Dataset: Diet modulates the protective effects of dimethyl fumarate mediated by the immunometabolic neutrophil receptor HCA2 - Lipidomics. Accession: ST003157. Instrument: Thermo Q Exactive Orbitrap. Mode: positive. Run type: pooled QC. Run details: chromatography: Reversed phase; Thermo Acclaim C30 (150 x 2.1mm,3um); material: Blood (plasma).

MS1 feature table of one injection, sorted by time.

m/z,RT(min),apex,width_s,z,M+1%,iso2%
615.5687,14.47,2.0e5,9,-,-,-
680.4806,14.47,1.8e5,23,-,-,-
986.7206,14.52,4.9e6,12,1,69,25
748.6209,14.52,3.2e6,28,1,47,14
821.6498,14.52,2.4e6,23,-,-,-
1484.9187,14.52,9.5e5,12,1,85,35
640.6233,14.52,9.2e5,12,1,45,-
1008.7025,14.52,6.4e5,12,1,61,-
889.6392,14.52,6.0e5,16,1,52,-
1506.9009,14.52,6.0e5,12,1,79,-
1501.9453,14.52,4.9e5,12,1,81,-
1030.6853,14.52,3.7e5,12,-,-,-
957.6264,14.52,2.5e5,20,1,66,-
1025.6139,14.52,2.4e5,18,-,-,-
577.5184,14.56,2.6e6,10,1,44,-
612.5560,14.56,1.7e6,12,1,45,-
730.5742,14.56,1.4e6,14,1,41,-
1147.9814,14.56,7.8e5,12,1,75,-
752.5568,14.56,3.6e5,12,1,39,-
774.5399,14.56,2.9e5,14,1,55,-
627.5336,14.56,2.7e5,12,-,-,-
313.2732,14.56,1.9e5,10,-,-,-
685.4991,14.56,1.8e5,12,-,-,-
806.6051,14.59,4.9e6,11,1,56,14
667.5266,14.59,1.4e6,16,1,48,12
828.5875,14.59,1.1e6,11,1,47,18
617.5857,14.59,8.1e5,16,1,40,-
850.5712,14.59,8.1e5,11,1,47,-
665.5860,14.59,6.9e5,13,1,44,-
339.2888,14.59,6.7e5,16,1,27,-
1173.9996,14.59,4.8e5,9,-,-,-
1238.0515,14.59,3.2e5,9,-,-,-
972.7341,14.59,3.0e5,11,1,63,-
838.5926,14.59,3.0e5,16,1,51,-
816.6101,14.59,2.9e5,16,1,58,-
918.5579,14.59,2.8e5,11,1,56,-
994.7168,14.59,2.6e5,9,1,66,-
719.5576,14.59,2.4e5,9,-,-,-
986.5463,14.59,2.3e5,11,-,-,-
564.4982,14.59,2.2e5,9,-,-,-
855.6658,14.59,2.2e5,14,-,-,-
860.5757,14.59,1.9e5,11,-,-,-
864.6060,14.59,1.9e5,24,1,54,-
603.5342,14.64,3.9e6,13,1,44,10
638.5711,14.64,3.3e6,13,1,43,12
1163.9766,14.64,2.4e6,9,1,75,32
1228.0288,14.64,1.8e6,9,1,88,-
659.5003,14.64,4.3e5,11,1,38,-
662.5714,14.64,3.9e5,14,1,50,-
711.5139,14.64,2.3e5,9,-,-,-
833.6377,14.64,2.0e5,11,1,57,-
649.4793,14.68,5.4e6,12,1,42,12
850.6669,14.68,5.0e6,21,1,54,14
411.3462,14.68,4.7e6,9,1,30,-
1254.0438,14.68,4.6e6,9,1,84,38
439.3775,14.68,3.9e6,12,1,33,-
1239.0639,14.68,6.5e5,11,-,-,-
656.5815,14.68,5.9e5,9,-,-,-
670.5731,14.68,4.8e5,12,-,-,-
701.4926,14.68,4.3e5,9,1,44,-
1264.0663,14.68,2.8e5,9,-,-,-
774.6362,14.71,6.4e6,27,1,50,13
802.5728,14.71,1.2e6,10,1,42,-
824.5529,14.71,7.6e5,10,-,-,-
1261.0009,14.71,5.3e5,9,-,-,-
854.6617,14.71,3.7e5,19,-,-,-
780.5891,14.74,5.9e6,14,1,51,-
796.6181,14.74,1.4e6,17,1,44,-
1107.6158,14.74,1.1e6,23,1,49,-
872.6491,14.74,9.9e5,14,1,51,-
961.6101,14.74,6.7e5,21,-,-,-
914.6192,14.74,4.5e5,18,-,-,-
770.6032,14.74,4.5e5,34,-,-,-
1029.5988,14.74,4.1e5,21,-,-,-
1175.6043,14.74,4.1e5,26,1,102,-
1121.6333,14.74,3.6e5,21,1,70,-
963.6156,14.74,3.1e5,28,-,-,-
846.6324,14.79,4.0e6,15,1,62,-
971.6403,14.79,3.5e6,23,1,54,15
1446.1815,14.79,2.8e6,13,1,83,36
1039.6279,14.79,1.8e6,23,1,49,17
828.6438,14.79,1.8e6,15,1,60,18
798.6368,14.79,1.7e6,15,-,-,-
1456.2006,14.79,1.5e6,9,1,87,52
893.6233,14.79,1.4e6,18,-,-,-
920.6427,14.79,1.2e6,23,1,51,-
1593.2655,14.79,1.0e6,9,1,106,63
1141.4253,14.79,8.7e5,7,-,-,-
1635.3213,14.79,7.1e5,16,1,68,-
895.6249,14.79,6.0e5,31,1,42,-
985.6582,14.79,5.8e5,18,1,53,-
1343.9891,14.79,5.6e5,11,2,206,-
1284.4933,14.79,5.3e5,13,2,202,-
1616.2511,14.79,4.9e5,9,-,-,-
862.6274,14.79,3.7e5,15,-,-,-
780.5529,14.79,3.6e5,35,-,-,-
820.6184,14.79,3.5e5,15,-,-,-
1054.6463,14.79,2.6e5,21,-,-,-
1151.8280,14.79,2.2e5,18,-,-,-
965.6241,14.79,2.2e5,21,1,80,-
1387.4747,14.79,1.8e5,24,-,-,-
1626.3599,14.81,8.7e6,11,1,123,64
1242.0035,14.81,5.0e6,11,2,168,-
1275.9966,14.81,3.0e6,11,2,137,-
851.6371,14.81,2.9e6,18,1,58,21
962.7192,14.81,2.8e6,13,1,58,-
1716.3286,14.81,2.3e6,13,1,128,69
836.1654,14.81,2.2e6,15,1,16,-
1648.8433,14.81,1.8e6,11,1,72,-
776.5915,14.81,1.5e6,15,1,45,-
1577.6217,14.81,1.2e6,11,2,156,-
917.6683,14.81,1.2e6,18,1,47,-
1309.9900,14.81,1.1e6,11,2,193,-
1588.6099,14.81,1.0e6,11,2,127,-
795.6741,14.81,1.0e6,13,1,61,-
1231.5142,14.81,9.8e5,11,-,-,-
1659.3093,14.81,8.9e5,11,1,90,77
1775.3980,14.81,8.5e5,8,1,136,-
1637.3274,14.81,8.3e5,11,1,107,69
1682.8362,14.81,7.3e5,11,1,82,-
1785.3201,14.81,7.2e5,11,1,62,-
1378.4815,14.81,6.6e5,11,2,109,-
1466.9057,14.81,6.5e5,11,-,-,-
1270.9827,14.81,6.3e5,11,2,144,-
872.7303,14.81,5.9e5,13,1,65,-
869.6560,14.81,5.7e5,13,2,104,-
904.1535,14.81,4.8e5,15,-,-,-
1305.4808,14.81,4.6e5,11,2,99,-
1244.5055,14.81,4.2e5,13,-,-,-
984.7011,14.81,4.2e5,11,-,-,-
898.6667,14.81,4.2e5,24,1,61,-
897.6347,14.81,3.9e5,21,-,-,-
718.6096,14.81,3.3e5,21,-,-,-
1339.9728,14.81,2.9e5,13,-,-,-
913.6084,14.81,2.6e5,23,-,-,-
706.5721,14.81,1.9e5,15,-,-,-
1506.8996,14.86,7.6e6,16,1,95,47
876.6823,14.86,3.5e6,16,1,61,-
835.5993,14.86,1.1e6,24,1,45,-
1182.2730,14.86,9.7e5,14,2,161,-
744.6256,14.86,8.8e5,24,1,43,-
467.4083,14.86,8.6e5,13,-,-,-
1171.7860,14.86,8.4e5,11,-,-,-
1528.8819,14.86,8.2e5,14,1,98,-
1172.2867,14.86,5.4e5,11,-,-,-
1216.7720,14.86,4.6e5,11,-,-,-
937.6469,14.86,4.2e5,13,2,81,-
1109.6216,14.86,2.7e5,24,-,-,-
766.6077,14.86,1.8e5,24,-,-,-
732.5887,14.92,1.6e6,16,1,52,-
775.9352,14.92,7.8e5,16,2,72,-
591.5704,14.92,6.3e5,15,-,-,-
756.2468,14.92,5.0e5,12,-,-,-
988.6305,14.92,3.9e5,21,-,-,-
1482.2158,14.92,3.7e5,12,-,-,-
1053.6425,14.92,3.6e5,24,-,-,-
782.6488,14.92,3.5e5,12,-,-,-
1455.2566,14.92,2.8e5,19,-,-,-
776.5563,14.92,2.8e5,19,-,-,-
1097.5865,14.92,2.7e5,24,1,62,-
659.5226,14.97,1.7e6,25,1,46,-
654.5666,14.97,9.6e5,23,1,43,-
808.6219,14.97,6.7e5,14,-,-,-
1625.2851,14.97,6.2e5,20,1,66,-
794.6416,14.97,5.1e5,38,-,-,-
585.4292,14.97,5.0e5,12,-,-,-
667.6027,14.97,3.8e5,11,-,-,-
1468.9223,14.97,3.1e5,12,-,-,-
838.6289,15.02,5.6e6,23,1,54,-
812.6147,15.02,5.5e6,22,1,65,-
880.6017,15.02,1.1e6,16,1,58,-
994.7248,15.02,1.1e6,11,1,70,-
906.6170,15.02,1.1e6,25,1,66,19
616.5639,15.02,7.6e5,11,1,41,-
890.6633,15.02,4.6e5,13,-,-,-
864.6445,15.02,4.5e5,29,-,-,-
935.5925,15.02,3.7e5,26,-,-,-
1281.8398,15.02,3.5e5,22,-,-,-
962.6167,15.02,3.5e5,31,-,-,-
664.5878,15.02,2.3e5,23,-,-,-
824.1377,15.02,2.2e5,11,-,-,-
854.6036,15.02,1.6e5,17,-,-,-
842.6627,15.06,2.0e6,23,1,50,18
643.5276,15.06,1.4e6,13,1,37,9
1622.3305,15.06,1.3e6,13,1,100,55
894.6290,15.06,7.6e5,31,-,-,-
819.6947,15.06,6.1e5,15,1,49,-
576.5710,15.06,3.0e5,11,-,-,-
1030.6004,15.06,3.0e5,33,1,50,-
771.6419,15.06,2.0e5,13,-,-,-
954.5772,15.06,1.7e5,13,-,-,-
877.6388,15.11,5.6e6,15,1,48,14
945.6264,15.11,1.6e6,15,1,52,16
804.5876,15.11,1.4e6,13,1,56,-
756.5909,15.11,1.3e6,13,1,53,-
1596.3128,15.11,1.2e6,10,1,86,-
1013.6138,15.11,1.0e6,14,1,50,17
826.5691,15.11,8.6e5,13,1,46,21
867.6094,15.11,6.2e5,13,1,48,40
891.6603,15.11,5.8e5,16,-,-,-
825.6224,15.11,4.6e5,15,1,54,-
670.6352,15.11,4.5e5,10,-,-,-
1569.2729,15.11,4.1e5,8,-,-,-
750.5761,15.11,4.1e5,13,1,48,-
778.5737,15.11,3.0e5,10,-,-,-
959.6427,15.11,3.0e5,14,1,34,-
1027.6321,15.11,3.0e5,14,-,-,-
1574.3324,15.11,2.9e5,8,-,-,-
962.5441,15.11,2.8e5,10,-,-,-
810.1541,15.11,2.7e5,10,-,-,-
1614.2319,15.11,2.5e5,8,-,-,-
1003.5840,15.11,2.4e5,19,1,64,-
769.6580,15.11,2.4e5,13,-,-,-
1095.6198,15.11,2.2e5,14,-,-,-
800.5537,15.11,2.0e5,10,-,-,-
1215.9924,15.11,2.0e5,10,-,-,-
1071.5746,15.11,1.9e5,18,1,66,-
1163.6048,15.11,1.9e5,10,-,-,-
1016.5776,15.11,1.6e5,13,-,-,-
846.7178,15.11,1.5e5,10,-,-,-
800.6532,15.15,8.2e6,19,1,50,13
782.6071,15.15,6.3e6,13,1,52,13
641.5869,15.15,1.5e6,13,1,50,11
823.6373,15.15,9.6e5,16,-,-,-
1081.6004,15.15,6.9e5,14,1,56,19
854.6684,15.15,4.5e5,10,1,73,-
1149.5910,15.15,3.3e5,16,1,68,24
861.6860,15.15,3.3e5,16,-,-,-
894.5604,15.15,3.3e5,10,1,50,-
1591.2496,15.15,2.6e5,10,-,-,-
1217.5793,15.15,2.1e5,16,1,62,-
601.5162,15.15,2.0e5,10,-,-,-
974.6064,15.15,1.8e5,26,1,71,-
836.6153,15.15,1.7e5,26,1,54,-
933.7158,15.15,1.6e5,16,1,71,-
668.5958,15.18,2.3e6,11,1,39,9
1619.3284,15.18,1.8e6,9,1,97,62
628.6034,15.18,9.5e5,11,1,47,-
839.7000,15.18,9.2e5,17,1,61,12
1645.3432,15.18,7.5e5,7,1,91,-
646.6135,15.18,5.7e5,11,1,51,-
1649.3024,15.18,3.0e5,8,-,-,-
1012.7371,15.18,2.8e5,7,1,51,-
562.5190,15.18,2.2e5,7,-,-,-
1687.3137,15.18,2.0e5,7,-,-,-
630.6189,15.23,5.1e6,12,1,48,12
811.6864,15.23,3.9e6,10,1,31,-
892.6813,15.23,1.5e6,16,1,53,18
612.6082,15.23,7.7e5,10,1,40,-
1642.3397,15.23,7.7e5,8,1,99,58
669.5432,15.23,7.1e5,12,1,45,-
900.6518,15.23,5.9e5,11,1,65,22
890.6229,15.23,3.2e5,17,1,48,-
914.6619,15.23,3.0e5,11,1,71,-
648.6294,15.23,2.7e5,10,1,48,-
685.5378,15.26,1.5e6,11,1,42,13
680.5837,15.26,7.2e5,13,1,53,-
1036.6275,15.26,2.9e5,11,1,60,-
1217.8246,15.26,2.6e5,8,-,-,-
551.4443,15.26,2.5e5,6,1,29,-
519.4415,15.26,2.1e5,6,1,28,-
988.7363,15.26,1.8e5,9,-,-,-
1104.6188,15.26,1.5e5,9,-,-,-
1195.8426,15.28,2.2e5,8,1,80,-
996.7440,15.31,8.7e5,11,1,59,22
555.5818,15.36,4.1e5,9,1,35,-
690.5072,15.36,1.7e5,95,-,-,-
529.4624,15.40,3.7e6,9,1,37,7
671.5234,15.40,2.9e6,12,1,44,10
758.6076,15.40,2.1e6,12,1,52,11
666.5682,15.40,1.8e6,9,1,44,10
569.4549,15.40,1.1e6,9,1,43,9
617.5878,15.40,6.8e5,12,1,44,14
545.4573,15.40,6.6e5,9,1,57,20
780.5899,15.40,6.4e5,12,1,44,-
806.6124,15.40,5.8e5,12,1,47,-
473.3995,15.40,4.8e5,12,1,40,-
802.5723,15.40,4.1e5,11,1,47,-
874.6335,15.40,3.7e5,11,1,56,-
687.4973,15.40,2.4e5,12,1,44,-
870.5589,15.40,2.0e5,12,1,47,-
938.5473,15.40,1.6e5,12,1,48,-
766.6572,15.44,5.3e6,13,1,52,13
784.6683,15.44,4.2e6,13,1,53,15
604.6036,15.44,2.2e6,13,1,45,11
970.7281,15.44,1.4e6,11,1,60,24
642.5815,15.44,5.1e5,11,1,45,-
586.5928,15.44,3.7e5,11,1,50,-
992.7102,15.44,2.7e5,11,1,65,-
1590.3127,15.44,2.5e5,9,1,100,-
1010.6130,15.44,2.3e5,13,1,63,-
602.5886,15.44,1.8e5,9,1,43,-
866.6644,15.47,2.4e6,16,1,56,-
654.6407,15.47,3.6e5,10,1,50,-
888.6467,15.47,3.3e5,15,1,56,-
669.6209,15.47,2.8e5,13,1,53,-
906.2610,15.51,3.7e6,9,1,88,80
836.6707,15.51,3.7e6,16,1,53,-
903.6560,15.51,1.6e6,17,-,-,-
868.6797,15.51,1.6e6,21,1,48,16
850.6690,15.51,1.3e6,19,1,48,-
562.5204,15.51,2.4e5,11,1,38,-
695.5593,15.51,2.2e5,12,1,48,-
685.5519,15.51,1.9e5,84,-,-,-
971.6443,15.54,5.5e5,17,1,57,-
1107.6192,15.54,3.0e5,19,-,-,-
1040.6346,15.54,2.5e5,17,1,58,29
815.6974,15.57,8.8e6,15,1,39,10
647.5192,15.57,7.6e5,13,1,39,10
905.6674,15.57,4.4e5,16,1,50,10
642.5662,15.57,2.9e5,9,1,37,-
1175.6063,15.57,1.7e5,19,1,63,-
567.4757,15.57,1.6e5,12,1,40,-
827.6717,15.59,5.0e5,15,1,25,-
750.4089,15.59,4.5e5,12,1,46,49
1355.8345,15.59,3.2e5,8,1,94,75
900.6865,15.59,2.4e5,14,-,-,-
864.6858,15.59,2.3e5,16,1,55,-
935.7327,15.61,5.6e5,12,1,63,22
1079.9014,15.61,4.4e5,8,1,71,41
551.4447,15.61,2.0e5,10,1,40,-
685.4379,15.64,4.7e5,12,1,44,9
618.5809,15.64,2.2e5,9,1,37,-
711.5553,15.64,1.7e5,11,1,47,-
1498.9389,15.66,4.8e5,9,1,78,40
1520.9202,15.66,2.7e5,9,1,92,44
1515.9672,15.66,2.1e5,9,1,102,42
824.6668,15.68,2.9e5,9,-,-,-
688.6235,15.71,1.5e6,12,1,47,11
666.6413,15.71,1.1e6,10,1,46,13
615.5818,15.71,7.5e5,11,1,42,-
808.6240,15.71,5.3e5,21,1,38,-
917.6744,15.71,2.0e5,17,1,49,-
593.5998,15.75,1.2e6,11,1,44,8
972.7453,15.75,5.9e5,11,1,65,22
849.6854,15.75,5.7e5,17,-,-,-
946.7297,15.75,2.9e5,11,1,58,-
811.6675,15.75,2.8e5,20,1,45,-
648.6303,15.75,1.6e5,22,1,44,-
756.6164,15.75,1.6e5,9,1,43,-
842.6655,15.78,2.9e6,19,1,54,16
827.7035,15.78,2.6e6,16,1,57,16
789.6866,15.78,1.2e6,16,1,50,12
832.6664,15.78,8.0e5,13,1,51,-
656.5975,15.78,5.4e5,11,1,48,11
752.6216,15.78,4.3e5,11,-,-,-
784.6246,15.78,4.0e5,13,1,50,-
864.6474,15.78,3.4e5,22,1,54,-
992.7646,15.78,2.0e5,11,1,65,-
792.6717,15.78,2.0e5,13,1,65,-
1014.7480,15.78,1.7e5,11,1,72,-
757.5774,15.78,1.6e5,8,-,-,-
810.6877,15.78,1.6e5,9,-,-,-
616.6054,15.81,1.9e5,11,1,48,-
619.6038,15.87,3.5e5,12,1,45,12
705.5021,15.87,2.4e5,30,1,46,-
662.6073,15.89,1.9e6,11,1,48,9
640.6254,15.89,1.3e6,11,1,43,11
622.6143,15.89,2.2e5,12,1,49,-
868.6839,15.95,1.3e6,12,-,-,-
820.6641,15.95,5.7e5,11,1,51,-
846.7063,15.95,4.6e5,9,1,53,-
746.6065,15.95,4.5e5,18,1,42,-
889.6897,15.95,2.8e5,12,-,-,-
808.6628,15.95,2.0e5,12,-,-,-
780.6719,15.95,1.7e5,12,-,-,-
833.7106,15.99,1.1e6,14,1,56,16
684.6508,15.99,5.9e5,11,1,48,10
902.7010,15.99,5.0e5,17,1,59,-
804.6489,15.99,3.9e5,15,1,53,-
630.5801,15.99,3.9e5,13,1,40,-
855.6933,15.99,3.3e5,13,1,43,18
874.6688,15.99,3.0e5,26,1,56,-
733.5954,15.99,2.2e5,11,1,45,-
996.7418,15.99,1.9e5,12,1,54,-
782.6072,15.99,1.7e5,11,1,55,-
891.6548,16.01,3.2e6,17,1,52,15
959.6424,16.01,1.2e6,17,1,54,20
1027.6297,16.01,8.7e5,17,1,61,18
1095.6177,16.01,6.3e5,17,1,54,20
881.6256,16.01,4.4e5,17,1,52,38
908.6446,16.01,3.9e5,17,1,49,11
948.7429,16.01,3.1e5,10,1,61,-
905.6699,16.01,2.9e5,17,1,56,-
949.6132,16.01,2.7e5,17,1,51,48
1041.6457,16.01,2.5e5,17,1,60,21
839.6386,16.01,2.5e5,13,1,44,22
964.7389,16.01,2.5e5,12,1,60,-
973.6574,16.01,2.5e5,15,1,55,-
1109.6327,16.01,2.2e5,17,1,62,-
831.6650,16.01,2.0e5,25,-,-,-
1085.5882,16.01,1.7e5,17,1,69,-
1177.6211,16.01,1.7e5,17,1,58,-
590.5875,16.01,1.6e5,10,1,40,-
764.5931,16.01,1.5e5,13,1,41,-
1163.6059,16.04,3.8e5,17,1,64,22
517.4616,16.04,3.0e5,12,1,35,-
1017.6004,16.04,2.3e5,17,1,60,44
1231.5926,16.04,2.2e5,13,1,67,-
671.5229,16.04,1.8e5,9,1,53,-
